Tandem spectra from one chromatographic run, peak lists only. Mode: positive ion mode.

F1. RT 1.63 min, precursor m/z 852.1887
86.0973,148
229.1546,999
230.1593,120
231.1705,188
622.0323,49

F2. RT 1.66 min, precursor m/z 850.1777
86.0961,61
229.1551,999
230.1571,118
231.1708,142
622.0273,77

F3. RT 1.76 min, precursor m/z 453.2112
84.0799,104
86.0929,82
95.0596,99
110.0699,73
126.0939,193
129.1035,92
137.0807,81
150.0939,78
169.0968,122
174.1272,98
181.1325,70
185.0975,81
185.1677,72
189.0798,70
190.0633,278
191.0665,145
213.0363,72
216.1254,93
235.0826,999
236.0845,150
245.1128,82
267.1551,76
272.0876,70
279.1320,104
294.1194,96
305.1111,117
322.1119,421
338.6999,82
343.0571,72
348.1230,70
370.1796,72
379.1993,68
390.2169,71
394.6702,97
402.1831,70
453.2123,123

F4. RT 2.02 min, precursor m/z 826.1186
188.0708,300
205.0972,121
622.0291,999
623.0306,132

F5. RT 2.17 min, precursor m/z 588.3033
84.0806,103
97.0275,109
100.0229,99
115.0554,150
127.0801,101
129.1000,235
130.1029,122
136.9354,107
163.0710,116
163.1036,99
169.0943,101
187.1104,744
188.1120,130
198.0888,229
201.1233,118
202.0842,340
211.1081,101
211.1280,128
226.0781,109
261.1088,142
284.0943,97
285.1211,999
286.1180,207
287.1940,95
297.1164,146
303.1315,452
356.1952,182
357.6889,99
361.1624,95
383.1552,107
384.1897,113
439.7155,160
440.9930,105
464.0652,107
552.1573,99
558.0223,156

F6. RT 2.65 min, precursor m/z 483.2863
84.0442,45
86.0958,171
120.0803,123
183.1498,192
184.1514,42
211.1450,249
215.1397,999
216.1414,180
230.1161,91
294.1802,59
308.1978,142
309.1996,58
311.2086,44
312.1939,51
316.1857,57
391.2336,57
409.2440,87
410.2529,48
426.2704,46
440.2539,72

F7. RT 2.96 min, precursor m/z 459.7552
84.0801,442
116.0688,439
120.0753,328
129.1029,309
155.0823,313
157.0855,206
159.0927,221
171.1487,999
183.0936,195
183.1177,297
184.0715,290
185.1636,477
188.0690,271
199.1426,621
212.1030,263
215.1071,202
226.1201,690
227.1048,259
227.1406,206
237.1106,202
242.1528,233
266.9428,275
269.1606,255
301.0935,217
342.1765,378
350.1618,206
360.6855,431
361.1893,446
376.2189,202
380.1882,202
381.2029,267
397.2118,229
407.2455,282
423.2984,210
455.2748,198
457.5175,198

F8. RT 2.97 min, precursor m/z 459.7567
86.0949,182
115.0860,117
116.0724,187
130.0718,92
143.1527,85
150.0555,102
169.1363,97
171.1494,999
172.1538,82
195.1487,94
198.1304,114
199.1458,148
217.1360,188
226.1172,125
231.1169,82
242.1310,82
253.1036,79
266.1107,159
310.1422,99
313.2898,113
317.1650,108
321.2103,91
335.2219,99
342.1778,88
348.1863,92
358.2014,103
360.6899,407
361.1899,219
376.8376,94
381.6821,157
386.1506,96
409.2845,88
415.7015,83
454.7049,103

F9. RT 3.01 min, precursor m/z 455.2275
91.0545,48
110.0712,42
116.0712,187
119.0516,57
120.0788,77
136.0748,999
137.0794,80
147.0434,206
154.0869,41
217.1330,221
233.1295,167
245.1351,109
261.1292,68
344.1443,42
356.1759,49
359.1997,69
365.2228,163
373.6971,88
405.2136,70
434.7155,40
453.2127,47
455.2332,49

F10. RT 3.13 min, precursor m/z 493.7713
86.0954,77
116.0703,999
117.0727,187
136.0753,602
137.0804,73
147.0810,69
155.0810,311
156.0868,113
177.1021,69
183.1484,508
195.0837,69
211.1411,100
217.1349,355
235.1453,491
240.1687,95
245.1284,255
252.1375,199
253.1355,84
254.1473,100
255.1518,69
263.1404,161
268.1665,88
302.1502,178
314.1854,90
323.2061,81
337.2232,526
338.2261,239
342.1839,71
360.1884,90
365.2178,428
399.2018,411
400.2077,77
431.1159,70
480.2834,199
484.2897,95
492.1957,69

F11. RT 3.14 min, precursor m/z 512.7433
84.0431,122
86.0951,258
116.0735,153
146.0249,143
164.1093,107
181.1028,112
183.1143,105
197.1285,107
203.0697,117
209.0967,169
227.0676,107
229.1262,169
241.0865,126
256.1531,124
285.1776,105
292.0428,122
304.9951,160
310.1472,217
319.1521,122
337.1403,117
348.6945,105
351.1429,119
355.1617,114
373.1809,110
382.6862,110
391.6778,114
398.6815,138
408.1791,258
408.6807,270
420.2195,114
430.1459,124
441.2166,999
441.7180,675
442.6971,157
504.1268,105
512.7438,518

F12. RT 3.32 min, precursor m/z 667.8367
86.0958,245
102.0533,156
108.0790,138
110.0749,190
120.0798,511
129.0961,180
187.0732,321
187.1445,130
189.0898,154
195.1106,130
201.1270,149
213.1574,154
229.1570,151
244.1304,193
245.1270,188
298.1837,180
318.1732,146
327.2128,143
334.1607,136
341.1826,240
342.1795,256
376.2208,193
381.2419,154
438.2383,167
442.2408,143
455.2851,164
471.2525,141
473.2770,999
477.2704,164
511.7847,143
518.9423,198
521.7100,141
598.3136,136
603.9683,156
624.3217,279
666.3155,209

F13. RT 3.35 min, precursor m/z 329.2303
81.0697,98
86.0982,89
91.0550,94
98.9839,83
114.9247,94
115.9583,81
120.0806,85
136.9311,151
137.0649,134
137.1107,70
143.0849,98
144.0769,85
149.0598,111
165.1014,83
170.1060,81
208.0883,151
210.0663,85
224.8642,85
240.1077,81
282.1187,85
287.1259,68
289.1023,83
311.1052,85
329.2287,999

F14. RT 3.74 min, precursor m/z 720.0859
86.0974,263
104.0566,98
120.0814,144
169.0932,144
183.1482,161
187.0734,120
200.1350,102
226.1232,163
228.1071,98
233.1620,111
252.1023,104
267.1771,98
312.1723,150
354.2040,104
361.0091,118
414.8519,126
435.1959,126
436.7299,98
453.2412,215
473.2782,999
474.2748,272
475.2666,146
528.5738,96
590.3407,111
593.7736,107
600.2711,104
620.3438,157
624.3776,148
635.3359,126
635.6769,111
635.8061,126
638.3585,159
645.3174,100
679.4288,115
684.8887,107
708.3045,124

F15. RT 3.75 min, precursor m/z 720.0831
86.0957,399
110.0659,154
132.1006,170
159.0897,141
173.1273,123
183.1185,128
195.1116,192
217.1317,130
270.1151,137
290.1496,185
296.2007,207
312.1791,150
326.2034,176
331.1649,119
340.1573,388
344.1853,161
369.1679,159
376.2271,185
384.2191,141
394.8313,135
395.2686,148
448.7616,135
453.2423,368
473.2761,999
474.2840,245
475.2836,141
482.2743,139
496.3253,135
537.2960,168
551.7881,132
560.2583,146
578.8841,126
593.3709,123
620.3350,128
638.3420,199
672.7629,183

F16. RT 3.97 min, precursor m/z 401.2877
80.9475,31
85.9375,53
102.0519,46
113.9629,27
115.9603,117
117.9569,42
133.9724,46
139.0863,34
165.0250,35
175.1226,51
203.1078,38
204.8831,46
229.9343,51
231.0661,80
232.1641,60
243.0520,50
243.1334,41
249.1158,42
261.0658,66
266.8950,55
269.1569,49
273.0194,66
279.1190,44
298.9643,35
298.9905,34
301.9811,44
305.2263,38
309.1427,25
309.9817,40
316.9151,37
325.0837,51
342.1032,91
368.8478,40
369.1003,35
379.9674,53
401.2871,999

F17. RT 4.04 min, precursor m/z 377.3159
100.1105,755
105.0680,128
107.0487,108
113.0936,228
117.1366,172
118.1445,119
140.0691,128
143.0828,111
156.9062,105
159.9952,125
163.1078,128
166.0816,205
177.1651,147
189.0515,117
192.8945,92
193.0442,133
193.0959,117
203.0659,111
219.1738,225
221.1448,128
224.9449,139
235.0878,100
249.1619,203
256.0920,125
256.8945,128
265.1913,369
266.1918,139
271.0753,94
294.9747,105
306.2265,94
309.0897,128
319.1964,111
321.2515,788
322.2578,636
332.8906,114
377.3210,999

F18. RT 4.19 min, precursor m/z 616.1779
166.9427,120
169.1332,120
175.1116,144
189.0871,202
208.8968,149
220.9326,167
224.9828,117
227.9927,105
231.0494,123
248.9754,138
250.9148,117
254.0669,141
284.1200,123
366.8289,135
377.0325,146
410.7352,129
412.2725,114
423.1844,132
455.2578,144
457.9820,129
461.8754,120
476.0085,211
494.0207,126
498.1519,161
508.8521,108
515.7744,123
516.4002,120
540.0233,513
554.1345,111
557.1589,641
558.0152,325
558.1703,457
570.8324,114
613.3906,111
614.1840,155
616.1786,999

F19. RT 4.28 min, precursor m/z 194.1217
84.9360,49
96.9408,59
98.0580,74
102.9503,45
107.0493,662
124.1104,53
132.8875,50
135.0442,999
164.1104,42
188.0863,49
194.1205,184

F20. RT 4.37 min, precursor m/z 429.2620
84.0799,67
110.0742,99
121.0993,50
123.0776,67
128.9537,73
158.9610,80
171.9814,62
216.9144,55
227.0954,54
227.1442,43
231.9872,76
238.0944,92
241.0669,38
247.1559,41
256.9345,85
281.2088,64
319.0097,86
427.1973,107
427.2493,85
429.2587,999

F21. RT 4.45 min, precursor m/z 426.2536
101.0578,73
105.0678,64
143.0909,47
169.0991,46
171.1199,52
193.1228,55
197.1367,44
215.1434,76
216.1497,49
227.1406,76
235.1521,65
245.1540,104
253.1591,161
269.1856,45
271.1732,149
272.1710,60
275.1607,53
285.1931,89
297.1921,79
302.2167,45
317.2291,113
318.2349,74
335.2371,494
336.2393,117
353.2467,999
354.2517,250
355.2526,75
371.2576,549
372.2592,146
389.2693,123
399.7469,51
408.2380,136
408.7439,51
409.2031,98
410.2177,89
426.2591,112

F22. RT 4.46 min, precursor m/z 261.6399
86.9756,107
93.0321,115
94.0764,83
95.0847,92
116.0524,113
119.0483,81
120.0844,179
121.1028,141
129.1064,135
146.0684,90
167.0385,85
171.0312,98
176.0752,109
178.0842,100
179.0362,100
180.0863,154
183.9789,107
184.0935,85
184.8418,94
185.0831,85
188.0752,107
193.1006,94
195.1039,90
199.0957,96
201.1642,90
205.1094,124
207.0529,139
213.0948,92
214.1075,290
216.0750,77
218.0301,85
223.1176,999
232.1222,807
233.1343,100
241.1270,472
247.1111,98

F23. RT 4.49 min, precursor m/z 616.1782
80.9507,84
129.0996,89
211.0882,101
217.0796,96
254.9065,86
268.9984,165
284.2090,96
292.9233,96
310.1380,89
331.9529,106
333.9526,104
351.9535,104
365.0159,96
367.8209,86
371.9598,116
393.9787,153
395.9705,94
411.9983,109
413.9786,89
415.9691,101
435.1459,123
447.2710,178
465.2467,89
475.9850,385
477.9868,141
481.2562,311
509.1978,101
539.9984,301
543.1536,155
557.1642,584
558.0187,109
558.1646,96
567.1677,111
572.1420,145
589.1869,96
616.1787,999

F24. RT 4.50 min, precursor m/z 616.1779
89.0601,154
133.0617,191
158.9748,179
216.9225,158
224.9399,175
225.0415,154
244.1359,162
289.9404,370
290.9399,215
292.9178,158
302.1881,146
336.1573,203
376.0237,158
398.0683,146
411.9912,175
451.2418,175
476.0062,215
478.0025,292
481.2578,264
485.8806,162
498.1412,162
509.1980,166
511.0263,158
538.1646,162
540.0027,386
543.1453,150
543.1941,183
547.3383,166
554.1368,235
554.8268,158
557.1715,999
558.0059,215
558.1800,292
596.8707,162
614.1805,231
616.1808,966

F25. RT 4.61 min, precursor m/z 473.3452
99.9885,43
128.9940,57
164.9296,36
196.7809,35
200.9537,31
215.0263,29
223.1068,23
224.8911,29
229.9878,32
230.1029,36
250.1734,107
256.8955,33
270.8884,28
275.1266,36
281.0974,28
289.1367,24
292.8730,39
303.8818,21
339.9021,40
354.1157,36
393.1173,21
394.1022,42
428.0537,32
467.0929,25
469.9329,25
473.3465,999

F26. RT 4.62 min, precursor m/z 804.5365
120.0837,682
129.1006,411
157.0732,470
160.0536,411
179.0301,494
180.0630,458
186.0768,999
187.1389,482
214.1213,541
215.1420,411
226.1081,506
226.1624,529
281.7776,482
288.9132,447
289.0249,506
306.9819,423
320.8264,423
346.1773,517
346.9153,411
382.9993,611
405.8560,435
423.2089,529
474.2908,411
483.2084,482
518.0825,458
542.9332,517
546.6689,423
549.7750,658
561.3101,435
595.2990,576
644.0084,564
657.3311,482
706.7167,447
757.2489,423
757.4386,458
766.9742,447

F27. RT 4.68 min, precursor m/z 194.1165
98.0542,112
107.0497,454
108.0532,148
108.0820,60
118.9547,72
131.9729,83
133.0598,117
134.9407,55
135.0443,999
136.0468,81
137.0517,72
139.0603,74
166.1101,95
194.1155,117

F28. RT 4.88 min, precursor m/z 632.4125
337.2525,44
355.2639,999
356.2664,347
357.2685,45
373.2726,176
374.2768,53
431.2758,160
447.2420,154
465.2530,261
466.2549,88
483.2633,50

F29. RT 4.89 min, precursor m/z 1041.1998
355.2629,444
356.2629,126
373.2758,661
374.2761,152
375.2793,52
391.2878,80
614.4022,66
614.8995,79
623.4044,254
623.9061,110
624.4100,101
632.4113,999
632.9127,766
633.4119,313
633.9147,142
634.4192,96
782.5757,46
799.5721,85
817.5834,246
818.5824,147
819.5780,44
836.5543,121
837.0541,62
837.5596,40
855.5296,708
856.5315,421
857.5313,124

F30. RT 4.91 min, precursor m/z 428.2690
147.1154,44
199.1472,43
213.1653,61
245.1531,48
337.2549,53
355.2637,999
356.2671,202
373.2743,91

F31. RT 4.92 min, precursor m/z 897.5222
80.9484,58
431.2751,85
453.2649,77
489.2355,999
490.2376,199
491.2314,215
492.2357,43

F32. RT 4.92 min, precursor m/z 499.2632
355.2660,45
443.2433,72
453.2571,999
454.2627,295
455.2682,108
466.2544,68
469.2428,44
471.2642,146

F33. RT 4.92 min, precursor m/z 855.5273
110.1055,29
129.1026,31
131.0867,26
167.1054,26
235.1512,41
239.1034,31
241.1943,29
250.1134,24
355.2640,53
355.3912,24
356.2539,26
387.1897,28
431.2777,136
432.2709,29
447.2434,319
448.2552,25
453.2596,131
457.4524,33
465.2524,318
466.2622,129
469.2575,31
471.2587,26
483.2636,102
484.2715,35
521.2495,41
556.2892,28
591.2305,26
614.6541,55
624.3743,43
651.3605,26
652.3981,32
664.3615,45
742.4241,26
795.1893,26
827.4802,25
855.5319,999

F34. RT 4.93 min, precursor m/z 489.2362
80.9474,634
81.0704,82
82.9440,309
83.0597,89
91.0511,89
99.0409,93
161.0614,82
209.1344,113
213.1614,227
223.1492,89
241.1966,116
255.2194,129
309.1675,158
311.1284,91
339.1726,89
353.1438,118
411.2204,400
420.2257,87
429.2311,430
430.2446,98
431.2789,999
432.2914,191
433.2451,169
438.2336,100
447.2453,803
448.2401,111
451.2364,98
453.2580,837
454.2661,125
455.2782,118
455.9823,105
456.7677,122
465.2512,765
466.2529,214
483.2693,351
484.2709,120

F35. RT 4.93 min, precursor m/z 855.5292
86.0584,35
186.0844,42
212.1125,36
233.0775,39
246.1280,40
255.2211,46
314.1695,41
335.1655,42
391.2381,45
398.1304,43
408.2020,38
417.2380,38
431.2734,78
441.2801,39
443.1990,36
447.2437,141
448.2465,36
449.2525,74
450.2948,43
453.2691,83
464.2394,41
465.2528,404
466.2289,46
470.7558,46
483.2662,160
512.2207,44
546.2655,50
601.1387,36
621.8439,40
721.8226,44
765.8444,56
783.2636,36
789.3939,41
826.8528,43
838.8098,43
855.5320,999

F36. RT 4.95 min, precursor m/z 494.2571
82.9454,115
83.0599,65
90.9782,56
97.9927,82
170.0816,49
220.9477,63
227.1390,68
257.1239,50
268.2354,55
314.8796,62
324.1644,53
354.1507,74
355.2642,55
399.2267,55
408.2577,69
411.2164,157
412.2282,63
426.2276,50
429.2261,84
431.2907,69
432.2327,58
432.2802,183
435.1536,76
447.2405,692
448.2469,395
449.2304,63
453.2606,196
456.2169,56
456.2472,56
458.3302,50
465.2532,999
466.2592,176
469.2390,69
477.8365,89
483.2525,153
485.2652,58

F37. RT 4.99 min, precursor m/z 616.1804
98.9877,80
130.0551,80
147.0135,87
161.0230,78
164.0721,71
164.9335,113
228.9701,80
266.9279,87
301.1182,76
311.9561,71
326.8219,71
340.0191,76
374.9129,71
388.1890,78
391.9641,71
413.9803,69
431.2682,95
436.8409,87
438.2453,90
447.2365,104
448.2762,87
455.9787,75
465.2527,95
469.1467,92
477.9733,75
490.9742,101
512.1588,69
513.1987,71
524.2323,83
539.1939,116
540.0123,291
557.1625,696
558.1634,227
567.2030,102
583.3708,82
616.1827,999

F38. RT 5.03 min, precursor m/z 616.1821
112.0842,107
123.0746,105
128.9565,156
224.0360,94
231.0641,86
232.9049,99
250.9357,134
262.1403,110
284.8903,86
309.9542,118
342.9665,97
368.8610,118
391.9815,132
393.9753,175
395.9723,132
403.0262,86
420.9741,94
427.0558,107
431.2888,148
436.9642,97
453.2723,86
455.9898,183
457.9907,91
498.1369,89
506.8354,99
528.1758,132
540.0099,266
543.1509,172
555.1651,99
557.1674,733
558.0575,129
558.1675,156
572.1620,145
585.2213,89
614.1782,137
616.1803,999

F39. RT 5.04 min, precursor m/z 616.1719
84.9644,98
103.0359,98
119.0838,86
135.0103,94
199.0461,107
199.1074,73
212.1579,113
234.0824,67
247.9270,96
281.2021,75
286.1328,71
292.8718,94
349.9650,111
396.8438,77
415.9815,67
418.2678,75
447.6588,109
453.2497,67
465.2517,113
473.0262,84
476.0022,171
478.0029,96
498.1568,136
499.1626,73
506.7236,73
540.0020,403
557.1570,403
558.0170,150
558.1779,163
559.1563,77
596.6625,79
598.1415,75
602.0066,86
613.2748,113
614.2219,88
616.1788,999

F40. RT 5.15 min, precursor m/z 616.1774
123.0811,76
125.9903,107
192.0739,74
243.9425,65
249.9929,81
265.1035,70
302.0721,87
331.9547,67
345.0207,72
346.8133,92
353.9599,67
364.1974,100
385.9255,72
406.8488,115
413.9799,65
416.9672,91
432.8297,72
475.9786,96
487.5699,68
498.1517,87
518.0452,74
524.0798,72
528.1268,78
540.0110,220
543.1475,67
554.1374,104
555.1674,67
556.1859,130
557.1667,540
557.2504,67
558.0068,137
558.1691,490
559.1695,168
572.1660,191
614.1736,163
616.1765,999

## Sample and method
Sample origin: Clostridium cadaveris
MS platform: maXis
Strain: Clostridium cadaveris CC88A
Material: bacterial culture
Time: 72 h anaerobic incubation
Medium: reinforced clostridial medium with bile salts
Method: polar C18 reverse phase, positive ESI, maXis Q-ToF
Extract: methanol
Title: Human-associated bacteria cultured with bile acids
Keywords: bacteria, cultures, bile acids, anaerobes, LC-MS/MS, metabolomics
